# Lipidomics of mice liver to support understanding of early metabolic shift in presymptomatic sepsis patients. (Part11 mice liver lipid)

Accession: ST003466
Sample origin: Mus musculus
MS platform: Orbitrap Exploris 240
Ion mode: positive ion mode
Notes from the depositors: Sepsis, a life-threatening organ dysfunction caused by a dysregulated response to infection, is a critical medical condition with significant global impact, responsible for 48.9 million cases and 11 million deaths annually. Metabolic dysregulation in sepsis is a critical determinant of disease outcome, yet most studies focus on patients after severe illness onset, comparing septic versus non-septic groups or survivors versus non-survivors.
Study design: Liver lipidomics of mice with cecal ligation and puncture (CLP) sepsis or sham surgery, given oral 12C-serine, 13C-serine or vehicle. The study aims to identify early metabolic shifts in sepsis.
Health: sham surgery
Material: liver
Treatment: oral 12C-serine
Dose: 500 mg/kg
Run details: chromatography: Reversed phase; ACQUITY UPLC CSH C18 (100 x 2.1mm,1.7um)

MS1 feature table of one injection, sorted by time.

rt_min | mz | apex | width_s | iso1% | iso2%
14.38 | 772.274 | 1.2e6 | 4 | 78 | 63
14.38 | 693.688 | 8.8e5 | 4 | 55 | -
14.38 | 738.598 | 5.2e5 | 4 | - | -
14.38 | 732.581 | 3.5e5 | 3 | 43 | -
14.38 | 1224.344 | 3.1e5 | 15 | - | -
14.38 | 735.733 | 3.1e5 | 3 | - | -
14.38 | 706.683 | 2.7e5 | 4 | - | -
14.39 | 1292.215 | 1.2e6 | 3 | 91 | -
14.39 | 1281.372 | 2.9e5 | 3 | - | -
14.39 | 1445.389 | 2.9e5 | 4 | - | -
14.40 | 604.603 | 3.7e6 | 5 | 46 | 11
14.40 | 695.703 | 3.3e6 | 4 | 49 | 11
14.40 | 892.244 | 2.6e6 | 4 | 75 | 76
14.40 | 692.619 | 6.6e5 | 5 | 42 | -
14.40 | 681.688 | 5.6e5 | 4 | 45 | -
14.40 | 1177.211 | 5.6e5 | 5 | 117 | -
14.40 | 1368.271 | 4.3e5 | 9 | - | -
14.40 | 812.697 | 3.7e5 | 5 | 66 | -
14.40 | 949.306 | 2.6e5 | 3 | - | -
14.41 | 660.570 | 1.2e6 | 4 | 52 | -
14.41 | 697.575 | 5.7e5 | 4 | 45 | -
14.41 | 1232.275 | 4.3e5 | 3 | 116 | 105
14.41 | 834.679 | 4.2e5 | 4 | - | -
14.41 | 1180.209 | 3.0e5 | 5 | - | -
14.41 | 829.716 | 2.8e5 | 8 | - | -
14.41 | 948.307 | 2.7e5 | 3 | - | -
14.42 | 1272.258 | 1.3e6 | 20 | 48 | -
14.42 | 1479.243 | 1.1e6 | 27 | 73 | -
14.42 | 1476.242 | 8.4e5 | 28 | - | -
14.42 | 671.560 | 8.0e5 | 3 | 34 | -
14.42 | 667.606 | 3.4e5 | 3 | - | -
14.42 | 991.409 | 3.2e5 | 3 | - | -
14.43 | 906.260 | 2.9e6 | 4 | 85 | 76
14.43 | 1386.287 | 2.4e6 | 11 | - | -
14.43 | 1262.355 | 1.9e6 | 3 | 98 | 109
14.43 | 1308.399 | 6.5e5 | 7 | 72 | 42
14.43 | 1256.436 | 5.3e5 | 3 | 105 | 101
14.43 | 482.405 | 4.4e5 | 210 | - | -
14.43 | 656.582 | 4.3e5 | 16 | - | -
14.43 | 758.222 | 3.8e5 | 5 | - | -
14.43 | 1249.336 | 3.4e5 | 3 | - | -
14.43 | 558.422 | 2.7e5 | 39 | - | -
14.43 | 282.905 | 2.7e5 | 7 | - | -
14.44 | 299.062 | 1.2e6 | 4 | - | -
14.44 | 288.922 | 1.2e6 | 133 | - | -
14.44 | 1327.322 | 1.1e6 | 14 | 53 | -
14.44 | 1473.339 | 7.5e5 | 25 | 136 | -
14.44 | 1394.401 | 6.8e5 | 4 | - | -
14.44 | 1112.341 | 5.5e5 | 3 | 93 | -
14.44 | 1306.400 | 5.2e5 | 7 | 95 | -
14.44 | 819.264 | 4.2e5 | 3 | - | -
14.44 | 342.720 | 4.1e5 | 3 | - | -
14.44 | 225.043 | 3.8e5 | 3 | - | -
14.44 | 220.935 | 3.7e5 | 27 | - | -
14.44 | 593.598 | 3.6e5 | 4 | - | -
14.44 | 818.262 | 3.5e5 | 4 | - | -
14.44 | 1084.305 | 3.3e5 | 5 | - | -
14.44 | 704.517 | 2.8e5 | 7 | - | -
14.44 | 760.463 | 2.8e5 | 14 | - | -
14.44 | 1086.304 | 2.7e5 | 5 | - | -
14.45 | 1369.164 | 3.4e6 | 4 | 127 | 80
14.45 | 1369.213 | 2.9e6 | 3 | 119 | 87
14.45 | 1389.308 | 2.7e6 | 4 | 130 | -
14.45 | 1368.605 | 2.4e6 | 4 | 114 | -
14.45 | 1368.165 | 2.3e6 | 4 | - | -
14.45 | 1372.160 | 2.3e6 | 4 | 44 | -
14.45 | 1369.559 | 2.2e6 | 4 | 87 | -
14.45 | 1409.409 | 1.9e6 | 4 | - | -
14.45 | 1372.600 | 1.8e6 | 4 | - | -
14.45 | 1395.398 | 1.8e6 | 4 | - | -
14.45 | 1333.344 | 1.6e6 | 3 | 115 | 95
14.45 | 1370.099 | 1.5e6 | 4 | 234 | -
14.45 | 359.029 | 1.3e6 | 4 | - | -
14.45 | 1370.664 | 1.2e6 | 4 | 219 | -
14.45 | 1354.359 | 1.2e6 | 3 | 81 | -
14.45 | 203.086 | 1.1e6 | 4 | - | -
14.45 | 285.009 | 1.0e6 | 4 | - | -
14.45 | 1353.362 | 8.4e5 | 3 | - | -
14.45 | 355.070 | 7.7e5 | 4 | - | -
14.45 | 1370.725 | 7.2e5 | 3 | - | -
14.45 | 429.089 | 7.1e5 | 4 | - | -
14.45 | 1384.395 | 7.0e5 | 4 | 50 | 48
14.45 | 268.978 | 6.3e5 | 4 | - | -
14.45 | 342.103 | 5.2e5 | 3 | - | -
14.45 | 1438.457 | 5.2e5 | 3 | 109 | -
14.45 | 342.603 | 5.1e5 | 3 | 67 | -
14.45 | 445.120 | 5.0e5 | 4 | - | -
14.45 | 342.353 | 4.9e5 | 3 | 71 | -
14.45 | 342.470 | 4.9e5 | 3 | - | -
14.45 | 1419.386 | 4.6e5 | 3 | 109 | -
14.45 | 1429.355 | 4.3e5 | 5 | - | -
14.45 | 1100.360 | 4.3e5 | 3 | - | -
14.45 | 342.089 | 3.6e5 | 3 | - | -
14.45 | 223.064 | 3.5e5 | 7 | - | -
14.45 | 720.538 | 3.4e5 | 9 | - | -
14.45 | 512.416 | 3.3e5 | 85 | - | -
14.45 | 342.339 | 3.2e5 | 3 | - | -
14.45 | 614.484 | 3.1e5 | 31 | - | -
14.45 | 572.437 | 3.0e5 | 16 | - | -
14.45 | 342.589 | 3.0e5 | 4 | - | -
